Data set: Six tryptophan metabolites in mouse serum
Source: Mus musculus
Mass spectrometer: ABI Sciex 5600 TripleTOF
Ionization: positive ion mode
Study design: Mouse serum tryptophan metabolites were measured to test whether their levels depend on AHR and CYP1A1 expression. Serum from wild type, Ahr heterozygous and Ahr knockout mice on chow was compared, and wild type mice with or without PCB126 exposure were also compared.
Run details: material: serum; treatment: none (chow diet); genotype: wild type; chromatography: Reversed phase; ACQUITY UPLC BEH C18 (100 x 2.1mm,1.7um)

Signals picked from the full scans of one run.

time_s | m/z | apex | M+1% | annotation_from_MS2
47 | 54.0086 | 5.6e3 | - |
52 | 110.0083 | 7.5e3 | - |
55 | 147.1123 | 2.5e3 | - |
55 | 130.0856 | 1.9e3 | - |
60 | 226.9513 | 2.8e4 | - |
60 | 158.9635 | 7.7e3 | - |
60 | 191.0762 | 1.4e3 | - |
65 | 203.0525 | 1.4e5 | - |
65 | 383.1156 | 9.7e4 | - |
65 | 261.0106 | 2.1e3 | - |
67 | 132.0763 | 1.7e4 | - |
67 | 365.1052 | 4.8e3 | - |
67 | 140.0675 | 2.2e3 | - |
70 | 116.0698 | 5.5e3 | - |
70 | 138.0540 | 3.5e3 | - |
75 | 60.0443 | 3.1e3 | - |
78 | 689.2088 | 2.2e4 | - |
86 | 118.0858 | 2.2e4 | - |
86 | 217.0679 | 1.2e4 | - |
86 | 219.0963 | 2.1e3 | - |
88 | 79.0206 | 3.2e4 | - |
88 | 130.0853 | 4.6e3 | - |
91 | 215.0161 | 9.6e3 | - |
91 | 484.1156 | 5.0e3 | - |
91 | 290.1344 | 3.3e3 | - |
91 | 113.0339 | 1.6e3 | - |
93 | 182.0809 | 7.2e4 | 13 |
93 | 165.0540 | 2.8e4 | - |
93 | 136.0752 | 2.3e4 | 9 |
93 | 123.0436 | 6.1e3 | - |
93 | 130.0494 | 5.7e3 | - |
93 | 267.0582 | 5.0e3 | - |
93 | 147.0436 | 4.6e3 | - |
96 | 333.0855 | 3.3e4 | 18 |
96 | 355.0677 | 4.0e3 | - |
96 | 344.1337 | 2.4e3 | 24 |
99 | 248.1483 | 4.5e3 | - |
104 | 290.9788 | 4.1e3 | - |
104 | 101.0228 | 3.9e3 | - |
104 | 267.1330 | 2.5e3 | 16 |
109 | 455.0884 | 2.0e3 | - |
127 | 386.1119 | 3.8e3 | 28 |
140 | 132.1014 | 3.6e4 | 9 | C6H14NO2+
140 | 86.0960 | 1.1e4 | - |
140 | 155.0812 | 2.7e3 | 13 |
140 | 128.0697 | 2.0e3 | - |
140 | 154.0828 | 1.6e3 | - |
148 | 160.0751 | 7.6e3 | - |
150 | 339.1741 | 2.3e3 | - |
153 | 294.1543 | 1.2e4 | 11 |
153 | 276.1439 | 6.8e3 | 14 |
153 | 652.1685 | 2.7e3 | 31 |
153 | 641.1524 | 2.6e3 | - |
153 | 313.0833 | 2.0e3 | - |
153 | 466.1053 | 1.9e3 | - |
153 | 221.0916 | 1.6e3 | - |
158 | 262.1644 | 3.4e3 | - |
161 | 359.1007 | 8.6e3 | - |
163 | 340.1594 | 6.0e3 | - |
163 | 245.1491 | 1.7e3 | - |
166 | 372.0966 | 2.2e3 | - |
171 | 247.1285 | 3.3e3 | - |
179 | 166.0860 | 7.6e4 | 11 |
179 | 120.0803 | 6.6e4 | 10 |
179 | 103.0532 | 3.2e3 | - |
179 | 131.0484 | 2.9e3 | - |
179 | 188.0679 | 2.1e3 | - |
179 | 149.0592 | 1.5e3 | - |
205 | 87.0801 | 5.4e3 | - |
205 | 205.0152 | 2.0e3 | - |
205 | 127.0722 | 1.8e3 | - |
210 | 297.1436 | 1.4e3 | - |
212 | 130.0859 | 6.6e3 | - |
212 | 225.0734 | 3.3e3 | - |
218 | 217.1044 | 3.9e3 | - |
218 | 213.0726 | 2.6e3 | - |
223 | 187.0932 | 1.5e3 | - |
225 | 412.1699 | 2.5e3 | - |
228 | 232.1538 | 3.4e4 | 26 |
228 | 221.0919 | 2.7e3 | - |
233 | 367.1495 | 4.4e3 | - |
238 | 188.0694 | 8.6e4 | - |
238 | 205.0964 | 8.2e4 | 15 |
238 | 189.0732 | 2.3e4 | - |
238 | 146.0596 | 4.6e3 | - |
238 | 227.0785 | 4.1e3 | 14 |
238 | 144.0800 | 3.2e3 | - |
238 | 373.1172 | 1.7e3 | - |
238 | 170.0595 | 1.6e3 | - |
251 | 146.0593 | 1.8e3 | - |
251 | 413.1532 | 1.5e3 | 22 |
257 | 239.0890 | 2.0e3 | - |
264 | 195.0808 | 7.8e3 | 10 |
269 | 169.0852 | 8.7e3 | - |
269 | 123.0797 | 4.2e3 | - |
269 | 231.1196 | 2.1e3 | - |
269 | 258.0181 | 1.4e3 | - |
275 | 195.0625 | 7.1e3 | - |
277 | 173.0803 | 2.5e3 | - |
282 | 295.1281 | 9.2e3 | - |
288 | 305.1560 | 4.0e3 | - |
288 | 173.0798 | 1.6e3 | - |
301 | 246.1689 | 3.8e3 | - |
301 | 183.0624 | 3.1e3 | - |
303 | 316.2110 | 1.2e4 | - |
303 | 180.0650 | 5.9e3 | - |
306 | 253.1042 | 1.9e3 | - |
306 | 527.1412 | 1.4e3 | - |
308 | 211.0930 | 2.1e3 | - |
311 | 144.1012 | 6.4e3 | - |
311 | 246.1693 | 5.1e3 | - |
311 | 125.1065 | 4.3e3 | 9 |
319 | 88.0387 | 1.4e3 | - |
321 | 255.0868 | 6.6e3 | - |
324 | 209.0779 | 2.6e3 | 11 |
329 | 227.0885 | 1.2e4 | 10 |
329 | 187.0959 | 6.0e3 | 10 |
332 | 114.0911 | 1.5e3 | - |
337 | 241.1039 | 1.5e3 | - |
342 | 393.2080 | 1.8e3 | - |
342 | 215.1248 | 1.6e3 | - |
347 | 209.0777 | 2.9e4 | - |
347 | 123.0797 | 4.9e3 | 9 |
347 | 169.0854 | 3.0e3 | - |
347 | 141.0902 | 2.8e3 | - |
347 | 151.0748 | 2.3e3 | - |
347 | 95.0850 | 1.5e3 | - |
350 | 271.1147 | 5.2e3 | - |
352 | 289.1610 | 2.8e3 | 16 |
355 | 285.1299 | 1.4e4 | 15 |
355 | 227.1268 | 4.9e3 | - |
355 | 245.1375 | 2.8e3 | - |
355 | 316.0594 | 1.7e3 | - |
358 | 368.1722 | 1.8e3 | - |
360 | 565.2167 | 1.0e4 | 140 |
360 | 237.0765 | 4.6e3 | - |
363 | 271.1134 | 1.4e3 | - |
370 | 253.1046 | 1.9e3 | - |
381 | 255.1197 | 2.3e3 | - |
381 | 333.1881 | 2.2e3 | - |
381 | 554.2363 | 1.4e3 | - |
383 | 407.2246 | 1.6e3 | - |
391 | 241.1039 | 2.8e4 | 10 |
391 | 205.0962 | 3.9e3 | - |
391 | 186.1116 | 2.0e3 | - |
394 | 244.1081 | 6.2e3 | - |
394 | 188.0704 | 4.2e3 | 18 |
396 | 260.1856 | 1.1e4 | - |
399 | 449.1077 | 2.8e3 | - |
402 | 255.1197 | 3.3e3 | - |
402 | 197.1163 | 3.1e3 | - |
404 | 377.2138 | 1.9e3 | 19 |
409 | 285.1297 | 1.7e3 | - |
414 | 241.1043 | 4.9e4 | 12 |
414 | 313.0605 | 3.1e3 | - |
414 | 219.1223 | 2.5e3 | - |
414 | 263.0861 | 2.2e3 | - |
422 | 421.2399 | 1.4e3 | - |
425 | 223.0932 | 2.6e3 | - |
435 | 441.1143 | 4.5e3 | - |
435 | 383.1108 | 1.8e3 | - |
435 | 267.1193 | 1.4e3 | - |
448 | 391.2284 | 1.4e3 | - |
453 | 211.0929 | 6.6e4 | 9 |
453 | 171.1005 | 6.4e4 | - |
453 | 430.1273 | 4.8e4 | - |
453 | 125.0949 | 3.6e4 | - |
453 | 153.0899 | 6.5e3 | - |
453 | 233.0750 | 5.6e3 | - |
453 | 422.1836 | 5.3e3 | - |
453 | 135.0791 | 3.4e3 | - |
453 | 321.1285 | 1.9e3 | - |
453 | 284.0556 | 1.6e3 | - |
456 | 283.0496 | 4.0e3 | - |
459 | 215.1270 | 3.3e4 | 11 |
459 | 313.1612 | 1.2e4 | - |
459 | 311.1452 | 3.4e3 | - |
459 | 273.1695 | 2.4e3 | - |
459 | 157.0850 | 1.5e3 | - |
459 | 271.1542 | 1.5e3 | - |
464 | 255.1193 | 4.7e4 | 14 |
464 | 233.1374 | 6.2e3 | - |
464 | 509.2313 | 3.6e3 | - |
464 | 327.0755 | 2.5e3 | - |
464 | 277.1010 | 2.5e3 | - |
464 | 269.1352 | 1.7e3 | - |
466 | 185.1140 | 3.6e3 | - |
466 | 299.1452 | 1.4e3 | - |
471 | 313.1615 | 1.8e4 | 16 |
471 | 273.1690 | 9.5e3 | - |
471 | 255.1590 | 1.7e3 | - |
477 | 977.2378 | 1.1e4 | 74 |
477 | 977.4879 | 1.1e4 | - |
477 | 982.9839 | 4.6e3 | - |
477 | 195.0988 | 1.9e3 | - |
479 | 54.0084 | 7.2e3 | - |
503 | 267.1195 | 1.9e3 | 16 |
505 | 237.1089 | 2.5e3 | - |
526 | 292.2107 | 1.8e3 | - |
528 | 229.1427 | 3.0e5 | 15 |
528 | 269.1353 | 2.7e5 | - |
528 | 247.1533 | 2.7e4 | 12 |
528 | 546.2094 | 2.6e4 | 49 |
528 | 537.2617 | 2.1e4 | 25 |
528 | 171.1004 | 1.3e4 | 6 |
528 | 531.2453 | 1.3e4 | 28 |
528 | 502.1853 | 8.4e3 | - |
528 | 549.2165 | 7.3e3 | - |
528 | 291.1169 | 6.7e3 | - |
528 | 125.0951 | 5.8e3 | - |
528 | 185.1163 | 5.2e3 | - |
528 | 271.1403 | 5.1e3 | - |
528 | 300.0652 | 4.6e3 | - |
528 | 225.1093 | 3.4e3 | - |
528 | 559.2444 | 3.1e3 | 52 |
528 | 285.1054 | 2.5e3 | - |
528 | 139.1106 | 2.4e3 | - |
528 | 544.2150 | 2.4e3 | - |
528 | 273.8999 | 2.4e3 | - |
528 | 301.0703 | 2.0e3 | - |
528 | 211.1311 | 1.9e3 | 18 |
528 | 551.2150 | 1.9e3 | - |
528 | 274.9929 | 1.8e3 | - |
528 | 318.6538 | 1.7e3 | - |
528 | 228.4262 | 1.7e3 | - |
528 | 568.1910 | 1.5e3 | - |
528 | 233.5421 | 1.5e3 | - |
528 | 545.2210 | 1.4e3 | - |
528 | 153.0909 | 1.4e3 | - |
536 | 515.2792 | 4.5e3 | 43 |
539 | 270.1387 | 5.4e4 | - |
549 | 355.1354 | 1.8e3 | - |
560 | 516.2975 | 1.5e4 | 29 |
575 | 480.2770 | 6.8e4 | 29 |
575 | 498.2871 | 2.7e4 | 31 |
575 | 538.2794 | 2.3e4 | 31 |
575 | 462.2662 | 9.6e3 | 33 |
575 | 560.2606 | 3.8e3 | 34 |
575 | 569.2088 | 2.2e3 | 47 |
575 | 554.2453 | 2.0e3 | 50 |
578 | 542.7532 | 2.1e3 | 72 |
578 | 369.1867 | 1.5e3 | - |
578 | 533.3235 | 1.5e3 | 35 |
585 | 223.0938 | 3.1e3 | - |
588 | 283.1516 | 7.6e4 | 14 |
588 | 243.1587 | 2.2e4 | 13 |
588 | 261.1695 | 1.6e4 | 15 |
588 | 369.1525 | 4.0e3 | - |
588 | 306.2262 | 2.4e3 | - |
588 | 314.0811 | 1.8e3 | - |
596 | 287.1851 | 6.7e3 | - |
596 | 514.2819 | 2.8e3 | 38 |
598 | 199.1326 | 2.0e4 | - |
598 | 239.1251 | 1.1e4 | - |
598 | 153.1270 | 5.2e3 | - |
604 | 327.1774 | 2.1e4 | 18 |
609 | 496.2709 | 4.4e3 | 31 |
609 | 930.2659 | 4.0e3 | - |
609 | 972.1406 | 3.9e3 | - |
609 | 930.3673 | 3.6e3 | - |
609 | 972.4736 | 3.2e3 | - |
609 | 930.1664 | 3.2e3 | - |
609 | 930.4694 | 2.9e3 | - |
609 | 972.0293 | 2.7e3 | 142 |
609 | 930.0667 | 2.6e3 | 92 |
609 | 971.9161 | 2.2e3 | 183 |
609 | 845.7872 | 2.1e3 | - |
609 | 845.8814 | 1.8e3 | - |
609 | 845.6058 | 1.7e3 | - |
611 | 213.1096 | 4.7e3 | - |
611 | 845.6971 | 1.5e3 | - |
622 | 383.2018 | 1.5e3 | - |
624 | 970.3592 | 3.3e4 | - |
624 | 970.4721 | 3.1e4 | - |
624 | 970.6938 | 2.3e4 | 1 |
624 | 970.2498 | 2.1e4 | 127 |
624 | 970.8045 | 1.8e4 | 2 |
624 | 971.0285 | 7.7e3 | - |
624 | 970.0248 | 6.4e3 | - |
624 | 873.5273 | 5.5e3 | - |
624 | 873.6271 | 4.9e3 | - |
624 | 873.3261 | 4.2e3 | 56 |
624 | 873.2236 | 2.6e3 | 130 |
624 | 969.9165 | 2.2e3 | - |
624 | 972.5798 | 2.1e3 | 197 |
624 | 875.6279 | 1.7e3 | - |
624 | 875.7288 | 1.6e3 | - |
624 | 873.9256 | 1.4e3 | - |
627 | 266.1720 | 5.7e3 | - |
627 | 970.1376 | 5.4e3 | 83 |
627 | 295.1504 | 3.5e3 | 14 |
627 | 975.0288 | 1.6e3 | 97 |
635 | 968.5808 | 1.1e4 | - |
635 | 968.4698 | 8.7e3 | - |
635 | 968.8042 | 7.6e3 | - |
635 | 968.9153 | 5.3e3 | - |
635 | 968.3582 | 4.4e3 | 209 |
635 | 871.9260 | 3.2e3 | - |
635 | 968.1377 | 2.5e3 | 93 |
635 | 968.2470 | 2.3e3 | - |
635 | 971.2452 | 2.2e3 | - |
642 | 383.1668 | 5.5e3 | - |
648 | 297.1662 | 2.1e5 | 19 |
648 | 257.1736 | 9.6e4 | 16 |
648 | 275.1843 | 8.3e4 | 14 |
648 | 593.3234 | 1.3e4 | - |
648 | 171.1006 | 5.0e3 | - |
648 | 328.0955 | 4.3e3 | - |
648 | 239.1626 | 2.1e3 | - |
650 | 320.2424 | 3.4e3 | 19 |
650 | 329.1002 | 1.7e3 | - |
650 | 369.1224 | 1.7e3 | - |
650 | 331.1042 | 1.6e3 | - |
650 | 313.1398 | 1.6e3 | - |
653 | 982.2478 | 6.6e3 | - |
653 | 464.2799 | 4.2e3 | 31 |
653 | 982.5862 | 3.8e3 | - |
661 | 257.1742 | 1.5e4 | - |
661 | 441.2071 | 4.0e3 | - |
663 | 516.2965 | 3.3e4 | 27 |
663 | 498.2863 | 2.4e4 | 34 |
663 | 213.1475 | 3.4e3 | - |
663 | 533.3229 | 3.3e3 | 26 |
666 | 462.2656 | 3.4e4 | 26 |
666 | 480.2760 | 2.3e4 | 28 |
666 | 538.2786 | 1.5e4 | 29 |
666 | 560.2600 | 4.8e3 | 34 |
666 | 569.2088 | 2.8e3 | 48 |
668 | 373.2726 | 2.6e4 | 26 |
668 | 355.2618 | 1.0e4 | 27 |
668 | 391.2835 | 3.9e3 | 25 |
668 | 431.2753 | 3.4e3 | - |
671 | 397.1817 | 1.2e4 | 21 |
673 | 467.1513 | 2.1e3 | - |
676 | 375.1999 | 2.0e3 | - |
681 | 239.1249 | 4.0e3 | - |
686 | 311.1456 | 1.5e3 | - |
694 | 391.2831 | 2.4e4 | 22 |
694 | 373.2728 | 1.7e4 | - |
694 | 431.2756 | 1.2e4 | - |
694 | 355.2619 | 5.1e3 | 24 |
697 | 397.1819 | 1.1e4 | - |
699 | 339.1766 | 1.9e3 | - |
705 | 250.1770 | 7.3e3 | 14 |
705 | 228.1947 | 5.2e3 | 14 |
707 | 411.1971 | 1.2e4 | - |
710 | 311.1822 | 3.6e4 | - |
710 | 289.2006 | 1.1e4 | - |
710 | 271.1897 | 1.0e4 | 20 |
710 | 389.2161 | 4.4e3 | - |
710 | 407.2768 | 1.7e3 | - |
712 | 229.1428 | 2.5e3 | - |
720 | 271.1897 | 3.8e3 | - |
723 | 411.1974 | 9.5e4 | - |
723 | 389.2157 | 3.4e4 | - |
723 | 257.1736 | 8.5e3 | - |
723 | 483.2543 | 4.0e3 | - |
723 | 371.2054 | 4.0e3 | - |
723 | 227.1631 | 2.7e3 | - |
723 | 443.2627 | 1.9e3 | - |
728 | 274.2734 | 2.2e4 | - |
728 | 429.2597 | 2.2e3 | - |
728 | 371.2562 | 1.9e3 | - |
730 | 512.3317 | 1.8e3 | - |
738 | 331.2104 | 4.6e3 | - |
738 | 309.1301 | 3.4e3 | 16 |
738 | 455.2233 | 1.9e3 | - |
738 | 423.1977 | 1.5e3 | 21 |
741 | 425.2133 | 1.5e5 | 22 |
741 | 403.2319 | 8.9e4 | - |
741 | 404.2359 | 4.9e4 | 7 |
741 | 385.2210 | 1.9e4 | - |
741 | 420.2574 | 8.5e3 | 24 |
741 | 257.1737 | 5.5e3 | - |
741 | 459.1505 | 4.8e3 | - |
741 | 456.1428 | 4.7e3 | 28 |
741 | 448.2893 | 3.9e3 | - |
741 | 447.1952 | 3.6e3 | - |
741 | 397.1820 | 3.2e3 | 22 |
741 | 353.1563 | 1.7e3 | - |
741 | 253.1416 | 1.4e3 | - |
743 | 373.2735 | 6.4e4 | 27 |
743 | 355.2628 | 4.2e4 | - |
743 | 431.2752 | 1.5e4 | - |
743 | 391.2840 | 7.9e3 | 22 |
743 | 441.2076 | 2.2e3 | 46 |
749 | 325.1977 | 4.7e4 | 13 |
749 | 285.2056 | 1.7e4 | - |
749 | 357.2779 | 1.5e4 | - |
749 | 303.2162 | 1.3e4 | - |
751 | 469.2397 | 3.5e3 | - |
751 | 437.2133 | 2.1e3 | - |
751 | 536.3320 | 1.7e3 | 31 |
754 | 482.2918 | 2.6e3 | 39 |
754 | 522.2834 | 1.5e3 | 37 |
756 | 307.2624 | 6.4e3 | 21 |
756 | 464.2813 | 6.1e3 | 31 |
759 | 417.2474 | 9.5e4 | - |
759 | 462.3056 | 6.2e3 | - |
759 | 229.1429 | 5.8e3 | - |
